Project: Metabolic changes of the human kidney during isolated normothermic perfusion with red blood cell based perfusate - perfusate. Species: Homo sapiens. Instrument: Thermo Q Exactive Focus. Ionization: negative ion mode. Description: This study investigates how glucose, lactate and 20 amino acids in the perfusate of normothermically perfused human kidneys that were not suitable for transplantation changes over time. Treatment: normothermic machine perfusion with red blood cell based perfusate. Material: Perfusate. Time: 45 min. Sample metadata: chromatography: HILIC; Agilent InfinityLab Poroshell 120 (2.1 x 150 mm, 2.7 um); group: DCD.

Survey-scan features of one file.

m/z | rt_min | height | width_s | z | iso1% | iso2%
158.091 | 2.33 | 4.9e4 | 32 | - | - | -
162.933 | 2.36 | 3.3e4 | 1 | - | - | -
279.961 | 2.36 | 3.2e4 | 36 | - | - | -
159.158 | 2.42 | 7.6e4 | 7 | - | - | -
159.050 | 2.42 | 7.4e4 | 5 | - | - | -
197.032 | 2.42 | 4.4e4 | 13 | - | - | -
159.158 | 2.55 | 6.5e4 | 3 | - | - | -
343.026 | 2.56 | 8.5e4 | 15 | - | - | -
149.061 | 2.58 | 4.0e4 | 23 | - | - | -
293.055 | 2.59 | 5.6e4 | 18 | - | - | -
113.061 | 2.63 | 3.9e4 | 21 | - | - | -
159.155 | 2.64 | 9.5e4 | 5 | - | - | -
162.934 | 2.64 | 3.3e4 | 13 | - | - | -
242.176 | 2.65 | 5.6e4 | 17 | - | - | -
159.048 | 2.66 | 9.9e4 | 5 | - | - | -
188.075 | 2.66 | 3.4e4 | 18 | - | - | -
177.128 | 2.67 | 1.2e5 | 28 | - | - | -
356.169 | 2.67 | 3.5e4 | 11 | - | - | -
179.035 | 2.68 | 3.4e4 | 19 | - | - | -
159.156 | 2.69 | 1.0e5 | 5 | - | - | -
161.107 | 2.69 | 1.8e5 | 20 | - | - | -
249.063 | 2.72 | 4.8e4 | 16 | - | - | -
198.080 | 2.72 | 3.6e4 | 21 | - | - | -
136.863 | 2.73 | 1.5e5 | 79 | - | - | -
159.048 | 2.73 | 9.2e4 | 4 | - | - | -
159.049 | 2.75 | 9.1e4 | 6 | - | - | -
159.158 | 2.77 | 7.2e4 | 5 | - | - | -
147.045 | 2.82 | 1.9e5 | 20 | - | - | -
151.061 | 2.84 | 1.1e5 | 31 | - | - | -
141.011 | 2.87 | 3.3e4 | 3 | - | - | -
216.961 | 2.88 | 4.9e4 | 21 | - | - | -
159.050 | 2.88 | 4.1e4 | 11 | - | - | -
90.019 | 2.91 | 6.9e4 | 32 | - | - | -
243.062 | 2.92 | 8.5e4 | 29 | - | - | -
124.991 | 2.93 | 2.6e5 | 33 | - | - | -
230.991 | 2.97 | 7.1e4 | 19 | - | - | -
122.033 | 3.00 | 4.8e4 | 23 | - | - | -
281.036 | 3.00 | 2.1e5 | 24 | - | - | -
350.114 | 3.00 | 5.3e4 | 24 | - | - | -
161.109 | 3.01 | 5.8e4 | 3 | - | - | -
